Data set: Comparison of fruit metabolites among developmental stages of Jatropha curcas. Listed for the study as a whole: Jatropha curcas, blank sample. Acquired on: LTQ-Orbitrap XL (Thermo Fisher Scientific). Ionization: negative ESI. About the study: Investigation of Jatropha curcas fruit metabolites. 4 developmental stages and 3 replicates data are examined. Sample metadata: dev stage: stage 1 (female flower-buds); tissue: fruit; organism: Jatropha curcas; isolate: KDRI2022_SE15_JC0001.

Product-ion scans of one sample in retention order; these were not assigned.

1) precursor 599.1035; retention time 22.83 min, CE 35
271.1406 ... 7.92
327.0927 ... 33.69
357.0468 ... 17.60
369.0886 ... 25.90
393.0571 ... 2.82
411.1450 ... 19.60
429.0946 ... 100.00
447.0440 ... 49.10

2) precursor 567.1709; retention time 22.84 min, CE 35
357.1676 ... 78.66
369.2343 ... 2.04
387.0972 ... 100.00
417.2109 ... 43.87
429.1049 ... 16.33
447.0172 ... 67.38
459.1137 ... 20.67
476.9839 ... 61.67
489.1929 ... 11.02
507.0688 ... 4.16
531.0694 ... 5.08
549.0065 ... 22.09

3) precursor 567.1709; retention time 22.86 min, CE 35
357.1145 ... 31.15
358.1555 ... 79.49
387.2468 ... 42.99
388.1090 ... 100.00
417.2487 ... 12.79
418.2284 ... 49.27
430.1779 ... 18.03
447.1516 ... 21.91
448.1219 ... 84.42
459.9525 ... 28.52
477.2609 ... 18.44
478.0682 ... 72.80
490.2458 ... 11.63
550.0220 ... 36.50

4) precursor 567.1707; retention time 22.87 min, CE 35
357.1450 ... 82.57
369.2005 ... 2.35
387.1743 ... 100.00
417.1366 ... 41.31
429.2079 ... 15.84
447.0084 ... 65.62
459.1870 ... 19.47
477.0330 ... 60.01
489.1698 ... 10.11
507.1118 ... 5.44
531.0507 ... 3.05
549.1151 ... 19.58

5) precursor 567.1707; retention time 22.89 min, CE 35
357.1619 ... 29.08
358.1058 ... 85.99
387.2142 ... 45.87
388.1533 ... 100.00
417.0609 ... 15.03
418.1315 ... 55.03
430.1840 ... 18.92
447.0710 ... 19.91
448.1111 ... 93.36
460.2101 ... 26.59
477.2235 ... 22.90
478.0697 ... 70.46
490.2808 ... 12.21
550.1581 ... 38.01

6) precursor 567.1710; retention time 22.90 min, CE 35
357.1294 ... 76.76
387.1628 ... 100.00
417.1392 ... 39.72
429.1236 ... 16.20
447.0380 ... 63.96
459.1393 ... 19.81
477.0261 ... 58.35
489.0793 ... 10.67
507.1191 ... 4.68
531.0966 ... 4.00
549.0641 ... 18.86

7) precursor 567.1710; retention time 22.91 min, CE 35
357.1003 ... 32.45
358.2052 ... 71.97
387.1522 ... 32.08
388.0844 ... 100.00
417.1204 ... 12.62
418.1508 ... 39.33
430.1920 ... 19.75
446.9691 ... 14.65
448.0997 ... 68.85
460.1505 ... 16.63
477.2316 ... 19.20
478.0591 ... 65.67
490.2015 ... 11.41
550.0779 ... 28.17

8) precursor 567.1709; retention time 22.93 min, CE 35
357.1758 ... 82.67
369.1994 ... 2.05
387.1236 ... 100.00
417.1367 ... 42.90
429.2512 ... 17.81
447.0919 ... 73.34
459.1282 ... 18.35
477.0647 ... 60.89
489.0784 ... 11.10
507.0865 ... 4.90
521.1652 ... 2.34
531.0671 ... 4.27
549.0512 ... 18.66

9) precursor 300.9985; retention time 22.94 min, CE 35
157.1194 ... 4.07
173.0806 ... 3.27
185.1213 ... 36.87
200.9942 ... 15.59
212.9647 ... 7.98
229.0346 ... 72.36
230.0848 ... 4.93
245.1100 ... 7.24
255.0480 ... 4.27
257.0499 ... 100.00
258.1193 ... 6.14
273.0546 ... 5.97
284.0132 ... 31.96
300.9946 ... 91.55

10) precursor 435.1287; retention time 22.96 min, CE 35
315.0574 ... 100.00
345.1118 ... 11.01
417.0805 ... 3.88

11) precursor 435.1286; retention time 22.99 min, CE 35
315.1298 ... 100.00
345.0348 ... 11.72
417.1288 ... 3.52

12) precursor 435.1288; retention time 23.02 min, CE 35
315.0647 ... 100.00
345.0973 ... 11.47
417.0756 ... 3.34

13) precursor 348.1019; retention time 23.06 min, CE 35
207.0957 ... 100.00
304.0538 ... 82.91

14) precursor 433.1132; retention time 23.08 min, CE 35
167.0769 ... 25.24
197.1796 ... 6.06
269.1984 ... 2.63
287.1230 ... 16.25
313.0041 ... 100.00
343.0755 ... 21.85
415.0856 ... 9.46

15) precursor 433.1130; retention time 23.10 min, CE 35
167.0488 ... 26.20
197.1088 ... 5.84
269.1572 ... 2.88
287.1038 ... 17.13
312.9969 ... 100.00
343.0549 ... 21.42
415.1047 ... 10.06

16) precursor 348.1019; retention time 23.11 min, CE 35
207.0504 ... 100.00
304.1105 ... 79.88

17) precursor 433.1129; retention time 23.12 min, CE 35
167.0519 ... 25.56
197.1437 ... 5.69
269.1415 ... 3.10
287.1522 ... 14.70
312.9820 ... 100.00
343.0564 ... 20.24
415.0637 ... 11.78

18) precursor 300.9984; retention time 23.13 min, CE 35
156.9884 ... 2.77
172.9801 ... 5.48
185.0379 ... 40.42
201.0670 ... 12.58
213.0365 ... 6.04
229.0145 ... 74.50
230.1167 ... 4.63
245.1331 ... 6.53
256.9726 ... 100.00
258.1371 ... 5.19
273.0796 ... 4.74
283.2415 ... 3.77
283.9647 ... 31.61
285.0852 ... 2.54

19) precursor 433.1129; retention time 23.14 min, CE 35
167.0838 ... 25.10
168.1440 ... 17.60
197.0381 ... 6.04
198.0716 ... 2.53
269.2059 ... 2.47
270.0806 ... 2.40
287.0292 ... 17.99
288.1075 ... 23.30
313.1291 ... 32.13
314.0677 ... 100.00
326.0801 ... 2.01
343.0444 ... 6.82
344.0884 ... 25.15
416.0760 ... 14.61

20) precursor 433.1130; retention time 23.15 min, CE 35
167.0541 ... 25.93
197.1378 ... 5.00
269.1470 ... 2.99
287.1756 ... 16.60
313.0275 ... 100.00
343.0312 ... 20.64
415.0699 ... 11.33

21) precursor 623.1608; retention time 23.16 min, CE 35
577.1059 ... 100.00

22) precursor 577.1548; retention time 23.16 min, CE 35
269.0767 ... 100.00
311.0644 ... 2.14
413.1693 ... 4.65
431.2078 ... 3.56
457.1017 ... 2.85

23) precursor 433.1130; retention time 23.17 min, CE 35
167.0714 ... 24.56
168.0482 ... 16.21
269.1732 ... 2.13
287.1586 ... 15.53
288.1139 ... 21.53
312.9626 ... 26.10
314.0158 ... 100.00
343.2369 ... 4.66
344.1411 ... 24.13
416.0695 ... 17.25

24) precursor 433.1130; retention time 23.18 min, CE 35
167.0997 ... 25.54
197.1339 ... 5.27
269.1675 ... 2.94
287.1006 ... 16.16
312.9995 ... 100.00
343.0854 ... 21.84
415.1464 ... 11.87

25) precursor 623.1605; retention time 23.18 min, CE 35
577.1946 ... 100.00

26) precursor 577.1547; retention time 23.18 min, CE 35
268.9983 ... 100.00
413.1800 ... 4.13
431.1766 ... 2.79
457.1146 ... 2.71

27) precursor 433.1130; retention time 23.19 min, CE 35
167.0471 ... 21.29
168.1221 ... 12.17
197.1192 ... 3.89
287.0627 ... 15.70
288.1192 ... 19.52
313.0321 ... 27.44
314.0287 ... 100.00
326.1393 ... 2.41
343.2227 ... 6.05
344.1299 ... 22.20
416.0891 ... 10.85

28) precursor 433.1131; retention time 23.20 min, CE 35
167.0872 ... 26.59
197.0457 ... 5.35
269.1405 ... 2.95
287.1020 ... 16.11
313.0179 ... 100.00
342.9855 ... 22.03
415.1331 ... 10.30

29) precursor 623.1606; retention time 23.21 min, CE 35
577.1402 ... 100.00

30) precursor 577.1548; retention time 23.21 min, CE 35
269.0740 ... 100.00
311.1973 ... 2.19
413.1630 ... 3.99
431.2502 ... 3.19
456.9915 ... 2.32

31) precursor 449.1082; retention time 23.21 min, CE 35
151.1003 ... 17.20
177.1360 ... 3.08
285.0847 ... 80.81
303.0490 ... 100.00
323.1172 ... 11.36
431.1953 ... 6.74

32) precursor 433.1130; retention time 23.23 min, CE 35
167.0357 ... 26.51
197.1286 ... 4.95
269.0775 ... 3.41
287.1621 ... 16.20
313.0221 ... 100.00
342.9943 ... 20.13
415.0315 ... 10.89

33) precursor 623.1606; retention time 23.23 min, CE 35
577.1130 ... 100.00

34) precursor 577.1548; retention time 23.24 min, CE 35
269.0679 ... 100.00
413.1646 ... 4.13
431.1370 ... 3.29
457.1220 ... 2.65

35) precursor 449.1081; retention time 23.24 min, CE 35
151.0789 ... 16.85
177.1326 ... 3.67
285.0917 ... 80.32
302.9656 ... 100.00
323.1532 ... 10.23
431.0746 ... 6.26

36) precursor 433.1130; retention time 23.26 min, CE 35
167.1256 ... 28.05
197.0630 ... 5.16
269.1526 ... 2.87
287.0887 ... 15.78
313.0342 ... 100.00
343.0124 ... 20.59
415.0652 ... 10.61

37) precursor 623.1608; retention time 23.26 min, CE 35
577.0850 ... 100.00

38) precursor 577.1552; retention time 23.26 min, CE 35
269.0661 ... 100.00
413.1110 ... 5.05
431.1183 ... 3.67
457.1008 ... 2.04

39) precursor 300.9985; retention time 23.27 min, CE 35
157.1011 ... 3.54
173.1195 ... 5.04
185.0009 ... 38.04
201.0255 ... 16.50
213.0262 ... 7.64
228.9879 ... 81.25
230.0609 ... 4.42
245.1248 ... 7.74
255.0123 ... 4.90
257.0399 ... 100.00
257.9971 ... 7.33
272.9807 ... 6.00
284.0284 ... 35.51
285.0699 ... 4.05

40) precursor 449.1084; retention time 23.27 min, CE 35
150.9750 ... 18.60
177.1223 ... 3.80
285.0649 ... 88.18
287.1110 ... 2.36
303.0525 ... 100.00
323.1635 ... 12.56
373.1013 ... 2.48
431.0312 ... 6.74

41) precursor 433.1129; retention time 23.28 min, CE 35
167.0641 ... 25.56
197.1846 ... 5.79
269.1489 ... 2.87
287.0910 ... 16.92
313.0119 ... 100.00
343.0601 ... 20.07
415.0600 ... 10.71

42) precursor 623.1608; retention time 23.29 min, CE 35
577.1234 ... 100.00
585.1398 ... 3.57

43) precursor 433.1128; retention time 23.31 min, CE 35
167.0628 ... 26.93
197.1540 ... 6.29
269.2340 ... 2.65
287.1649 ... 15.86
312.9993 ... 100.00
325.0612 ... 2.06
343.0364 ... 21.24
415.0551 ... 11.32

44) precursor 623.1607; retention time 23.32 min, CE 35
577.2004 ... 100.00
584.9988 ... 3.65

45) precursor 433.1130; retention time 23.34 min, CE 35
167.1442 ... 24.78
197.1174 ... 5.30
269.0548 ... 2.74
287.0911 ... 14.76
313.0186 ... 100.00
343.0979 ... 20.63
415.0165 ... 10.75

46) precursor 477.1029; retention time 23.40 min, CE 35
299.0014 ... 7.87
300.0856 ... 23.86
314.2714 ... 20.89
315.1094 ... 100.00
462.0190 ... 18.52

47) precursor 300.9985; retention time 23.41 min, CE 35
157.0357 ... 3.59
172.9995 ... 3.74
185.0432 ... 39.01
201.0499 ... 14.28
213.0178 ... 8.12
229.0302 ... 77.86
230.0324 ... 3.54
245.1183 ... 6.72
255.0779 ... 5.40
257.0052 ... 100.00
258.0960 ... 6.16
273.0497 ... 5.35
284.0084 ... 33.40
285.0532 ... 3.91

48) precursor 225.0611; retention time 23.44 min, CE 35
178.9728 ... 100.00
207.0067 ... 14.61

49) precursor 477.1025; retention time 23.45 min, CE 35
299.1062 ... 8.45
300.1549 ... 21.26
313.9932 ... 15.41
315.0126 ... 100.00
462.0448 ... 16.76

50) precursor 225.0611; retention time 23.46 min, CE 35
178.9627 ... 100.00
207.1193 ... 9.74

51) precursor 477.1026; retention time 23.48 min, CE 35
299.0768 ... 7.78
300.0770 ... 22.69
314.3477 ... 25.59
315.1640 ... 100.00
430.9809 ... 2.04
462.0428 ... 17.96

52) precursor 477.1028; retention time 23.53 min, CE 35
298.9967 ... 8.05
300.0405 ... 20.26
314.2098 ... 19.07
315.1502 ... 100.00
430.9687 ... 3.11
462.0108 ... 17.40

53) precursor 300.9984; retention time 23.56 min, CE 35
173.0274 ... 4.71
185.0469 ... 38.62
201.0847 ... 14.43
213.0015 ... 7.67
227.0978 ... 3.69
229.0056 ... 83.79
230.0939 ... 5.13
245.0678 ... 8.07
257.0148 ... 100.00
258.1426 ... 4.99
273.1080 ... 6.36
283.0058 ... 3.70
283.9402 ... 34.33
285.0539 ... 3.47

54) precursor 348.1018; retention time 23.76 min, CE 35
207.0588 ... 100.00
304.0497 ... 82.86

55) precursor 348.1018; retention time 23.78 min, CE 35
207.0352 ... 100.00
304.0151 ... 80.32

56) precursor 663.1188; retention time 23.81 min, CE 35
479.0911 ... 2.42
493.0143 ... 100.00
511.0688 ... 86.52
602.4589 ... 2.11

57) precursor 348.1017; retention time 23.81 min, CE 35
207.0378 ... 100.00
304.0968 ... 80.13

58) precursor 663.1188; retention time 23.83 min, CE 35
349.0688 ... 2.35
451.0527 ... 2.14
493.1527 ... 100.00
511.0357 ... 90.87
524.2504 ... 2.14
602.3068 ... 3.07
645.3207 ... 2.54

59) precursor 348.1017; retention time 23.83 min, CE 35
207.0816 ... 100.00
304.0037 ... 81.88

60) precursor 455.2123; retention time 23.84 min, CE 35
409.1101 ... 100.00

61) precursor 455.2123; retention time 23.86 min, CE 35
409.1084 ... 100.00

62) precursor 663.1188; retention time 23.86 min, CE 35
349.1221 ... 4.31
479.2610 ... 2.23
493.0800 ... 73.68
511.1260 ... 100.00
602.4645 ... 3.31
618.7787 ... 2.03

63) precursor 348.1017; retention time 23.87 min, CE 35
207.0341 ... 100.00
304.0775 ... 82.37

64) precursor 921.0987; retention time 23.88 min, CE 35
884.9666 ... 2.50
902.7706 ... 100.00

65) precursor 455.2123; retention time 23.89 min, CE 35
409.1096 ... 100.00

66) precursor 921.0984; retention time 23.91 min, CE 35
885.0007 ... 2.29
902.7604 ... 100.00

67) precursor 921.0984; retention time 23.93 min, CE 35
902.7770 ... 100.00
903.8251 ... 62.55

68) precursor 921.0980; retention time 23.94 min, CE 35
884.9672 ... 2.04
902.7667 ... 100.00

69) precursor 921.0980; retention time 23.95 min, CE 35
902.8074 ... 100.00
903.7917 ... 44.65

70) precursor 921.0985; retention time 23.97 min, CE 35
902.7953 ... 100.00

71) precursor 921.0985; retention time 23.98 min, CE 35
902.8972 ... 56.40
903.8553 ... 100.00

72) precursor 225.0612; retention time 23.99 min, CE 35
178.9572 ... 100.00
181.1845 ... 2.41
207.1260 ... 15.10

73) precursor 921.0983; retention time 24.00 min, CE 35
884.8456 ... 2.22
902.7776 ... 100.00

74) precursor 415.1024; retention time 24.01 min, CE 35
295.0370 ... 100.00

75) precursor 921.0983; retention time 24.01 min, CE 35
902.2927 ... 8.45
902.8958 ... 100.00
903.8331 ... 99.32

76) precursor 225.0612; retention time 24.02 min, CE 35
178.9717 ... 100.00
207.1564 ... 8.53

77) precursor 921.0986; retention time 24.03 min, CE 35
902.7719 ... 100.00

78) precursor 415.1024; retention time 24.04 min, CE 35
295.0541 ... 100.00
325.0353 ... 2.05

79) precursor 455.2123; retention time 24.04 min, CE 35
409.1148 ... 100.00

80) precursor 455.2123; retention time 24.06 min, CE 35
409.1243 ... 100.00

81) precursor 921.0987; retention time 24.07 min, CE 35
902.7665 ... 100.00

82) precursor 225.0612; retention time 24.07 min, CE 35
179.0142 ... 100.00
207.0802 ... 9.59

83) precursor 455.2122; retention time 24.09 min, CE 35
409.1090 ... 100.00

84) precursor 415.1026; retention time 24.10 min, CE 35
295.0787 ... 100.00

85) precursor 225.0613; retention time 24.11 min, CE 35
179.1027 ... 100.00
207.0963 ... 7.99

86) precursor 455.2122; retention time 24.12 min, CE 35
409.1048 ... 100.00

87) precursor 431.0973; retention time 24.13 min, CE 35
268.3217 ... 18.54
269.1040 ... 100.00
311.1362 ... 8.71

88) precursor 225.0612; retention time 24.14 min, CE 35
178.9561 ... 100.00
207.1274 ... 11.82

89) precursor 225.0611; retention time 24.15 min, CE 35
178.9962 ... 100.00
207.1940 ... 9.47

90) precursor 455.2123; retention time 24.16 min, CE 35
409.1653 ... 100.00

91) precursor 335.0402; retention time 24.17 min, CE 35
183.0052 ... 100.00
